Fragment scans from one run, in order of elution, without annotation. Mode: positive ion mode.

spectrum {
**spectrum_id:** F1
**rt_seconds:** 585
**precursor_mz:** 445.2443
(445.242 100), (399.238 28), (443.294 25), (443.339 22), (400.242 8), (414.912 7), (401.245 6), (149.022 6)
(97.064 6), (280.939 5), (205.113 5), (443.255 5), (133.981 5), (189.093 4), (287.148 4), (341.177 4)
(443.216 4), (443.046 4)
}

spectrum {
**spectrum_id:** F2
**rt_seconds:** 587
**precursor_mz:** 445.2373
(445.241 100), (443.307 29), (107.964 7), (399.239 7), (386.167 4), (135.076 4), (185.130 4), (350.305 4)
(140.047 3), (357.182 3), (187.029 2), (402.243 2)
}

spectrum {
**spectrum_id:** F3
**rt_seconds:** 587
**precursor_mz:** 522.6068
(190.902 100), (520.597 73), (308.830 39), (520.542 33), (479.532 31), (119.084 27), (188.905 27), (80.948 27)
(208.916 27), (163.900 26), (503.477 26), (475.174 25), (506.993 25), (135.104 23), (268.174 22), (215.131 21)
(227.197 19), (270.242 19)
}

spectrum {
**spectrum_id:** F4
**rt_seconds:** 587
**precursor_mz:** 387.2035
(385.261 100), (339.353 25), (371.246 19), (220.208 17), (341.199 16), (299.065 14), (80.949 12), (371.066 12)
(216.934 12), (292.147 12), (319.136 11)
}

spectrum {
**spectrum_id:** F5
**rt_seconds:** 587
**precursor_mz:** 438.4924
(98.986 100), (319.180 38), (267.182 37), (169.149 26), (261.162 26), (378.997 24), (198.114 23), (421.320 23)
(87.043 22), (133.102 22), (203.123 22), (268.998 19), (395.960 19), (335.092 18), (100.985 17), (390.303 17)
}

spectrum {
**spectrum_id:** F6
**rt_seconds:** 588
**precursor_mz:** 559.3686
(457.278 100), (557.235 69), (504.293 60), (515.319 50), (284.815 47), (99.074 46), (89.058 43), (195.094 40)
(557.362 40), (87.041 39), (283.042 39), (556.454 39), (241.098 36), (307.275 36), (557.433 36), (297.165 31)
(516.333 30), (534.337 30)
}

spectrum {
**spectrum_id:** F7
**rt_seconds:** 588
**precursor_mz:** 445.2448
(445.240 100), (399.228 37), (443.299 25), (107.967 6), (342.023 6), (155.101 5), (277.168 5), (337.100 5)
(139.113 4), (199.129 4), (268.991 4), (443.196 4), (442.754 4)
}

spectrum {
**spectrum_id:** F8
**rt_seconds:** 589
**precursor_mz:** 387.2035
(385.254 100), (341.190 45), (133.085 28), (342.198 26), (339.350 23), (385.295 23), (329.167 13), (385.364 12)
(342.766 11), (270.985 10), (384.055 10), (267.168 9), (283.146 7), (385.161 7)
}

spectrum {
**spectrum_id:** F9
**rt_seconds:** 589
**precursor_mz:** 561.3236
(559.380 100), (561.329 80), (559.517 14), (310.313 12), (282.276 6), (559.120 6), (107.969 5), (261.187 5)
(558.860 5), (403.223 5), (457.283 4), (109.029 4), (531.123 4), (109.100 4), (225.885 4), (268.285 4)
(125.071 4), (87.042 4)
}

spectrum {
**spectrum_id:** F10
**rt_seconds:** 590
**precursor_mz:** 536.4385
(282.278 100), (536.438 75), (211.150 34), (444.379 18), (107.968 17), (475.289 17), (281.299 17), (283.288 16)
(534.374 16), (107.083 15), (310.303 15), (534.548 15), (165.072 14), (321.255 14), (479.326 13), (144.093 13)
(533.327 13), (298.003 12)
}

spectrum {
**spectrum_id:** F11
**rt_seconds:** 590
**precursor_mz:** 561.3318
(559.383 100), (559.515 64), (515.316 20), (223.100 11), (310.305 11), (149.132 9), (80.949 9), (559.269 9)
(414.855 8), (88.046 8), (311.311 7), (90.973 7), (309.327 7), (351.000 7), (309.957 6), (559.304 6)
(226.956 6), (458.279 6)
}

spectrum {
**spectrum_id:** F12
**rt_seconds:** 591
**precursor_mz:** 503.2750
(457.284 100), (501.336 51), (197.049 43), (501.295 43), (500.216 39), (501.371 39), (415.209 37), (338.966 36)
(399.209 36), (500.990 36), (139.086 34), (460.283 33), (190.898 32), (333.009 29), (345.142 29), (174.934 26)
(268.943 26), (368.994 26)
}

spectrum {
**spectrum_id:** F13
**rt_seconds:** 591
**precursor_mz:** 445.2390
(445.239 100), (443.301 20), (399.235 13), (211.172 4), (408.926 3), (157.059 3), (383.267 3), (107.965 3)
(421.979 2), (137.130 2), (292.227 2), (401.246 2), (442.323 2), (341.191 2), (387.201 2), (275.095 2)
(440.110 2)
}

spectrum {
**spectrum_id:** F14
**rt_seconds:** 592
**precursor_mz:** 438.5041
(438.504 100), (98.986 16), (87.042 8), (268.170 5), (99.981 3), (201.048 3), (400.178 3), (214.071 3)
(209.194 3), (421.367 3), (214.248 3), (269.062 2), (422.307 2), (203.110 2), (242.779 2), (435.729 2)
(423.243 2), (203.130 2)
}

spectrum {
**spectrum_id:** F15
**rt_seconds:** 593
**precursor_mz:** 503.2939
(457.277 100), (458.280 32), (501.353 31), (501.302 29), (136.124 28), (168.072 25), (338.346 24), (233.223 22)
(333.015 18), (399.244 17), (430.380 16), (75.044 14), (311.298 14), (339.131 14), (487.339 14), (135.115 14)
(198.015 14), (333.197 14)
}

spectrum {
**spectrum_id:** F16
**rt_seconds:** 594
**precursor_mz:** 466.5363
(466.536 100), (437.132 6), (258.885 5), (90.974 5), (464.423 4), (177.108 4), (148.124 4), (190.056 4)
(341.244 4), (411.043 4), (423.337 4), (464.201 3), (224.159 3), (99.114 3), (284.904 3), (353.076 3)
(421.361 3), (317.174 3)
}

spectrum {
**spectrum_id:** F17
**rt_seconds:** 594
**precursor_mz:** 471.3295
(471.330 100), (467.538 11), (468.537 8), (442.408 6), (299.861 6), (147.040 6), (469.429 6), (447.692 5)
(82.943 5), (150.982 5), (423.971 5), (469.383 5), (150.929 5), (108.956 4), (271.100 4), (357.155 4)
(428.991 4), (469.206 4)
}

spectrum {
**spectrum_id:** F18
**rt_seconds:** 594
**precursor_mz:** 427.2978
(90.975 100), (319.190 62), (227.945 58), (208.916 53), (91.980 49), (258.890 49), (368.358 47), (425.161 47)
(235.912 42), (425.287 42), (424.487 38)
}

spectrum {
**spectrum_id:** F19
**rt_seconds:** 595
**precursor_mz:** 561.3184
(561.322 100), (559.382 83), (559.518 17), (515.325 8), (310.316 6), (558.429 5), (115.075 5), (309.337 5)
(559.458 5), (253.143 5), (211.168 4), (193.101 4), (185.066 4), (403.220 4), (80.947 4), (127.110 3)
(518.961 3), (133.083 3)
}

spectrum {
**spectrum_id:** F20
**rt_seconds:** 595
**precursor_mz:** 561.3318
(559.381 100), (561.328 76), (559.517 20), (515.319 15), (281.300 8), (558.088 8), (282.280 8), (457.285 7)
(393.152 5), (226.122 5), (158.964 5), (559.174 5), (310.322 4), (347.130 4), (165.111 4), (308.301 4)
(536.368 4), (538.345 4)
}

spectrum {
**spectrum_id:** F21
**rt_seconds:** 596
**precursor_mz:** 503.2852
(503.284 100), (458.288 17), (457.276 13), (457.315 10), (501.385 9), (501.329 7), (461.247 7), (120.153 7)
(138.124 7), (390.892 7), (415.244 7), (437.194 7), (199.104 6), (256.732 6), (84.044 6), (447.021 6)
(400.246 6), (498.805 6)
}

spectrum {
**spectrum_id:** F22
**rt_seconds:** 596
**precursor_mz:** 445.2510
(443.330 100), (341.194 51), (424.996 34), (140.043 25), (227.074 25), (307.260 24), (443.157 24), (225.106 23)
(138.039 22), (443.280 22), (427.119 21), (149.047 20), (443.232 20), (187.145 19), (299.108 19), (90.976 18)
(443.109 17), (399.233 16)
}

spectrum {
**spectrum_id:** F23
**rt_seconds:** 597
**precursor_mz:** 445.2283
(443.332 100), (329.233 40), (399.236 39), (107.968 36), (141.130 35), (175.035 34), (258.107 32), (180.859 31)
(174.054 30), (401.269 30), (251.124 29), (139.070 27), (341.130 24), (185.840 23), (376.174 23), (255.979 22)
(359.006 22), (402.003 21)
}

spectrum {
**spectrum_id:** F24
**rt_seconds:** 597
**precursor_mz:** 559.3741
(559.378 100), (515.296 9), (556.355 8), (556.865 8), (469.321 6), (146.084 6), (400.805 6), (310.095 5)
(87.042 5), (310.298 5), (198.087 5), (261.174 5), (133.085 5), (283.269 5), (290.022 5), (372.223 5)
(429.284 5), (517.330 5)
}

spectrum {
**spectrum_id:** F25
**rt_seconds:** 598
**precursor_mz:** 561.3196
(561.324 100), (559.384 74), (559.527 21), (515.320 15), (310.311 10), (516.325 9), (282.286 8), (503.280 6)
(405.368 5), (395.015 5), (299.306 5), (138.123 4), (393.312 4), (559.277 4), (477.383 4), (269.112 4)
(513.375 4), (283.276 3)
}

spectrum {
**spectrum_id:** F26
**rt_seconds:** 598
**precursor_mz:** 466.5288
(466.534 100), (242.287 4), (271.316 4), (377.337 3), (402.230 3), (185.887 3), (183.217 3), (151.111 2)
(423.341 2), (464.173 2), (464.461 2), (173.118 2), (302.832 2), (115.955 2), (294.278 2), (407.240 2)
(198.075 2), (205.107 2)
}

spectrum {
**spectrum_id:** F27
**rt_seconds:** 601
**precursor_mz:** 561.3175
(561.324 100), (559.380 85), (559.524 14), (516.312 5), (354.360 4), (523.283 4), (559.123 4), (310.313 3)
(457.281 3), (559.470 3), (233.916 3), (356.230 3), (423.969 3), (559.628 3), (308.968 3), (282.284 3)
(515.318 3), (496.195 3)
}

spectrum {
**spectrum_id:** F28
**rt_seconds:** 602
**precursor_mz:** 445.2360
(445.241 100), (443.336 12), (399.235 12), (187.152 7), (216.921 6), (442.513 6), (400.255 6), (443.411 5)
(181.950 5), (375.003 4), (429.081 4), (442.344 4), (147.103 4), (190.166 3), (417.235 3), (405.938 3)
(443.214 3)
}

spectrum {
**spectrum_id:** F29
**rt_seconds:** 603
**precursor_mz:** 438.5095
(438.504 100), (98.982 8), (87.042 8), (379.211 5), (297.148 4), (395.249 4), (304.123 4), (253.141 4)
(132.988 3), (195.061 3), (270.174 3), (377.196 3), (398.040 3), (372.836 3), (436.983 3), (319.198 3)
}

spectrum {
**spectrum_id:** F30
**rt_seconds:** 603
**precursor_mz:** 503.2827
(503.283 100), (457.284 21), (399.228 9), (501.328 7), (501.111 5), (501.308 5), (337.225 5), (442.721 5)
(437.199 5), (402.188 4), (249.074 4), (327.247 4), (205.193 4), (252.877 3), (447.268 3), (500.514 3)
(97.100 3), (438.195 3)
}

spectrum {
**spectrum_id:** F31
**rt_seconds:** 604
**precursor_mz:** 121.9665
(121.966 100), (102.610 6)
}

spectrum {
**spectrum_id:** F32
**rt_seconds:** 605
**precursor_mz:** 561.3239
(559.388 100), (561.321 92), (559.523 17), (515.321 10), (310.306 8), (281.290 8), (205.899 7), (282.279 7)
(117.969 6), (163.151 6), (285.132 6), (320.887 6), (516.325 5), (163.000 5), (555.711 5), (558.545 5)
(168.131 5), (226.948 4)
}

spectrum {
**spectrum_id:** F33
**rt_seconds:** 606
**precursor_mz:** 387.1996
(387.199 100), (385.262 18), (341.194 9), (218.982 7), (283.149 5), (368.387 5), (90.975 4), (385.216 4)
(185.892 4), (133.090 4), (344.108 3), (341.149 3), (184.891 3)
}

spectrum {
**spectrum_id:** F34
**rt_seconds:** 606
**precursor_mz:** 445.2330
(443.333 100), (443.299 78), (167.060 52), (399.216 52), (125.980 51), (400.241 44), (400.088 36), (419.960 34)
(87.045 32), (277.220 28), (371.156 27), (442.736 25), (206.887 24), (404.975 22), (211.060 20), (443.429 20)
}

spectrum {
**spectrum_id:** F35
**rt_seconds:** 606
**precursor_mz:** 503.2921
(501.374 100), (501.351 89), (457.281 70), (501.245 38), (501.295 36), (379.012 35), (500.299 35), (165.921 31)
(455.248 31), (313.274 30), (101.074 29), (93.068 28), (500.535 27), (437.291 26), (310.131 25), (331.186 25)
(461.012 23), (401.246 22)
}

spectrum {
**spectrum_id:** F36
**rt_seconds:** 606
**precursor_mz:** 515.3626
(513.364 100), (513.418 86), (256.271 80), (469.322 76), (180.113 72), (89.060 70), (132.988 70), (282.174 70)
(211.130 64), (332.174 64), (467.175 54), (513.335 52), (477.005 50), (513.504 50), (447.019 48), (190.902 46)
(207.210 46), (300.291 46)
}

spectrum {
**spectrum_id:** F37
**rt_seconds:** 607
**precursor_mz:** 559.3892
(87.046 100), (515.320 88), (557.503 57), (516.314 54), (351.974 51), (556.376 51), (536.989 49), (175.143 48)
(399.220 43), (352.806 38), (395.011 38), (557.297 35), (557.364 35), (515.241 34), (517.366 34), (363.234 32)
(190.899 31), (515.424 31)
}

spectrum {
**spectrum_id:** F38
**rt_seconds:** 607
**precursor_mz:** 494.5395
(216.925 100), (272.963 97), (368.986 94), (415.008 91), (492.560 89), (271.158 83), (242.283 80), (416.977 80)
(457.215 80), (354.806 77), (454.981 77), (85.100 74), (257.260 74), (165.063 66), (346.845 66), (297.794 63)
(337.806 63), (378.199 57)
}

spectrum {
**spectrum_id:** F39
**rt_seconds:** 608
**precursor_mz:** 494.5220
(158.961 100), (492.558 100), (286.988 68), (133.060 55), (311.152 55), (328.023 55), (190.905 50), (176.969 48)
(430.977 47), (432.231 47), (435.316 43), (285.824 42), (375.253 42), (137.130 40), (492.384 40), (437.715 38)
(438.501 38), (452.958 38)
}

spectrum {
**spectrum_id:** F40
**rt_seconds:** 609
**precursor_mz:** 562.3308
(559.376 100), (559.510 42), (560.382 32), (282.280 26), (515.323 21), (560.520 18), (283.269 12), (310.314 11)
(446.246 10), (516.315 10), (397.203 8), (169.120 8), (559.556 8), (559.230 8), (250.072 7), (214.160 7)
(242.286 7), (375.740 7)
}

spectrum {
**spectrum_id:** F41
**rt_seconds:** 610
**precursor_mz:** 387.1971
(387.197 100), (385.255 32), (90.056 10), (283.141 9), (341.202 7), (240.098 6), (385.423 6), (218.926 6)
(319.010 6), (342.947 5), (301.130 5), (317.138 4), (367.102 4), (299.855 4), (371.228 4), (341.923 3)
}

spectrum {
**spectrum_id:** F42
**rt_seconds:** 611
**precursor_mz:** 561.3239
(561.323 100), (559.382 75), (559.523 20), (469.317 10), (515.312 7), (284.294 6), (390.710 6), (517.389 6)
(225.929 5), (473.247 5), (366.963 4), (523.021 4), (559.097 4), (300.152 4), (309.321 4), (124.082 4)
(393.007 4), (558.442 4)
}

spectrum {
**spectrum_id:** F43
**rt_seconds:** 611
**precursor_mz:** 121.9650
(121.966 100), (98.949 6)
}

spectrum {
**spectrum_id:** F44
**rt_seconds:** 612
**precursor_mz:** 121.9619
(121.966 100), (122.094 22), (122.056 11), (121.087 6), (121.945 6)
}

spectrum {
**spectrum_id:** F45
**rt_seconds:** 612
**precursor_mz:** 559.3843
(559.380 100), (515.318 20), (496.851 8), (228.131 7), (556.357 6), (226.952 6), (319.222 6), (557.751 6)
(179.191 6), (481.758 6), (261.171 6), (264.196 5), (89.059 5), (369.222 5), (556.525 5), (135.004 5)
(259.073 5), (395.226 5)
}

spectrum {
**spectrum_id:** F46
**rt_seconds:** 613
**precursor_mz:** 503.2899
(457.274 100), (501.338 75), (501.315 50), (501.397 41), (399.236 33), (261.902 28), (501.281 28), (392.130 25)
(437.182 25), (445.237 22), (482.335 21), (397.082 20), (462.959 19), (500.360 19), (341.202 18), (332.898 17)
(501.470 17), (410.266 17)
}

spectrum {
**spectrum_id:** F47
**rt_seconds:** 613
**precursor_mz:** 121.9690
(93.066 100)
}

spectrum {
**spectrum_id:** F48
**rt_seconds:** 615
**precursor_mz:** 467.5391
(467.537 100), (407.227 9), (465.282 8), (401.328 8), (274.092 7), (461.377 6), (311.769 6), (310.202 6)
(426.994 6), (455.061 6), (231.053 5), (406.264 5), (205.186 5), (282.987 5), (115.961 4), (423.322 4)
(421.354 4), (241.126 4)
}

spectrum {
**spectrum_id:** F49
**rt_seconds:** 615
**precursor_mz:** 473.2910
(471.330 100), (470.450 8), (425.266 7), (425.323 6), (453.210 5), (148.092 5), (320.228 5), (410.911 5)
(419.235 5), (306.003 4), (434.964 4), (470.218 4), (306.811 4), (415.797 4), (416.327 4), (334.966 4)
}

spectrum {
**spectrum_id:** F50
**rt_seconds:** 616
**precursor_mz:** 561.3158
(559.382 100), (561.318 97), (559.514 46), (457.274 11), (515.329 8), (282.280 6), (397.139 6), (536.385 6)
(144.078 5), (162.989 5), (559.286 5), (140.041 5), (422.962 5), (158.966 4), (211.070 4), (233.902 4)
(391.148 4), (485.483 4)
}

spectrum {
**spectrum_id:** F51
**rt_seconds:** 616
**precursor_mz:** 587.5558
(587.548 100), (485.317 13), (584.575 12), (549.311 10), (293.182 10), (167.052 9), (271.113 9), (466.532 8)
(547.377 7), (437.191 7), (523.279 7), (545.002 7), (185.888 6), (469.308 6), (473.154 6), (577.703 5)
}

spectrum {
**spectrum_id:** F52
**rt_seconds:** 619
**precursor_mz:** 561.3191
(561.326 100), (559.379 78), (559.519 27), (559.330 9), (533.346 7), (310.310 7), (470.319 6), (234.994 6)
(441.747 6), (309.339 5), (133.095 5), (256.978 5), (340.297 5), (515.317 5), (558.480 5), (86.031 4)
(261.123 4), (222.980 4)
}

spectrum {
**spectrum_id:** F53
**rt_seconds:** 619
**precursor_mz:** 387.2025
(387.202 100), (385.255 42), (341.190 33), (385.287 9), (216.967 6), (314.661 6), (349.106 6), (204.003 5)
(283.152 4), (135.077 4), (327.043 4), (329.128 4), (177.007 4), (235.241 4), (218.930 4), (253.269 3)
(216.924 3), (255.037 3)
}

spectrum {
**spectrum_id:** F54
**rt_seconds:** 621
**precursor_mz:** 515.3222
(468.988 100), (448.990 92), (281.301 89), (347.173 84), (312.843 73), (120.045 70), (80.945 68), (415.227 68)
(222.982 62), (475.056 62), (512.508 62), (312.307 57), (461.255 54), (470.309 51), (376.288 46), (433.012 46)
(477.001 43), (513.530 43)
}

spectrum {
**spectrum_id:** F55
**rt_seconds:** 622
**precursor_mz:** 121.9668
(121.966 100), (80.931 7), (103.957 5)
}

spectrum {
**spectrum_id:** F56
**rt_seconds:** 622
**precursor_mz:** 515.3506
(515.354 100), (513.338 5), (151.149 5), (413.310 5), (492.950 5), (445.229 5), (280.268 5), (469.317 4)
(513.396 4), (207.139 4), (309.200 4), (474.920 4), (145.015 4), (133.087 4), (258.896 3), (409.973 3)
(465.324 3), (427.290 3)
}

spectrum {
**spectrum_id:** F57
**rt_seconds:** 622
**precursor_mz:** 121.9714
(121.966 100), (122.098 37), (122.118 7), (120.890 6), (122.157 5)
}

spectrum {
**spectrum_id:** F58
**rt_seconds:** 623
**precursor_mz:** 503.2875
(503.285 100), (501.341 16), (501.379 15), (457.258 9), (87.056 8), (178.083 6), (351.055 6), (206.873 5)
(241.105 5), (241.200 5), (308.263 5), (411.245 4), (399.256 4), (485.398 4), (501.102 4), (419.124 4)
(437.026 4), (447.261 4)
}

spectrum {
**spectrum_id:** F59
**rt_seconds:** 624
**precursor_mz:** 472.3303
(472.337 100), (80.947 45), (324.689 44), (317.048 39), (242.246 34), (461.653 34), (172.975 32), (265.990 31)
(469.317 29), (222.028 26), (304.026 26), (470.304 26), (470.214 22)
}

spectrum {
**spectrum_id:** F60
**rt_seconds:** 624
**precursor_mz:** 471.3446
(468.547 100), (468.466 50), (468.345 46), (304.096 42), (151.879 30), (324.143 30), (242.844 28), (283.980 28)
(226.894 27), (149.132 26), (236.926 26), (383.011 26), (415.933 26), (140.074 22), (255.069 22), (290.129 21)
(331.003 20), (342.960 20)
}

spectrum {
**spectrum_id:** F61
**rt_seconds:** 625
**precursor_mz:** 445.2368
(445.241 100), (443.302 13), (399.237 12), (443.333 12), (443.277 10), (400.237 7), (275.048 5), (390.201 5)
(313.117 4), (334.915 4), (443.192 4), (401.234 4), (307.181 4), (280.040 3)
}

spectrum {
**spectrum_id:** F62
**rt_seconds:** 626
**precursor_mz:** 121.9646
(121.965 100), (120.079 8)
}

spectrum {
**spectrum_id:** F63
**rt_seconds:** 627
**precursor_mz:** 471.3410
(136.126 100), (177.114 96), (469.290 81), (115.077 72), (468.547 70), (233.071 68), (468.421 57), (87.038 55)
(256.036 55), (447.058 55), (230.240 47), (423.149 43), (469.423 43), (371.823 40), (416.957 40), (283.270 38)
(366.274 36), (411.392 34)
}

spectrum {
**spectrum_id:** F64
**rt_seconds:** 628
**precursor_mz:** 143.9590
(121.966 100), (131.962 12), (116.971 3), (117.986 3), (124.013 2), (132.164 2), (88.075 2), (103.954 1)
}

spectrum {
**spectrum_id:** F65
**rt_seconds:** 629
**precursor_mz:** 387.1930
(387.197 100), (385.254 54), (385.295 13), (341.198 6), (339.331 6), (82.943 5), (320.987 5), (106.089 5)
(296.223 5), (312.146 4), (342.192 4), (343.094 4), (383.986 4), (80.945 4), (290.248 4), (385.408 3)
}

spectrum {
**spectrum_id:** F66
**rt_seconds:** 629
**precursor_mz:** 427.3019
(427.304 100), (356.994 8), (121.960 6), (363.112 6), (222.995 6), (226.963 6), (314.132 6), (190.900 5)
(381.965 5), (90.969 5), (135.115 5), (149.057 5), (276.988 5), (184.128 5), (271.153 5), (364.179 5)
(190.966 4), (283.165 4)
}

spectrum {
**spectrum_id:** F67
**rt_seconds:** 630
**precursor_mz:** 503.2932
(501.337 100), (501.375 69), (457.283 56), (437.196 36), (500.337 35), (225.943 34), (489.297 26), (474.027 26)
(459.991 23), (283.292 21), (220.980 20), (438.057 20), (460.999 17), (501.232 17), (341.202 15), (365.203 15)
(367.274 15), (438.195 15)
}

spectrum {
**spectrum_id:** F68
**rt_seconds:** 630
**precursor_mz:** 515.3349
(469.317 100), (513.382 95), (229.905 93), (385.230 67), (192.926 65), (287.277 63), (375.982 60), (511.883 60)
(512.297 60), (359.181 58), (282.994 53), (467.351 53), (513.300 53), (115.962 51), (107.965 49), (240.991 49)
(512.524 49), (490.128 47)
}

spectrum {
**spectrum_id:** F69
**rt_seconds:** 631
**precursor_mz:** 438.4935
(87.043 100), (397.007 79), (186.218 45), (396.043 43), (393.765 42), (137.017 40), (232.961 39), (117.956 37)
(176.150 37), (200.983 36), (98.984 34), (267.124 34), (393.992 34), (145.083 33), (435.167 33), (195.097 30)
(203.128 27), (377.263 27)
}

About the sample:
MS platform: maXis
Study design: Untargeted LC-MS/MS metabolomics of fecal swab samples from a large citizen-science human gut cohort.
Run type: blank
Title: AmericanGut3K dataset
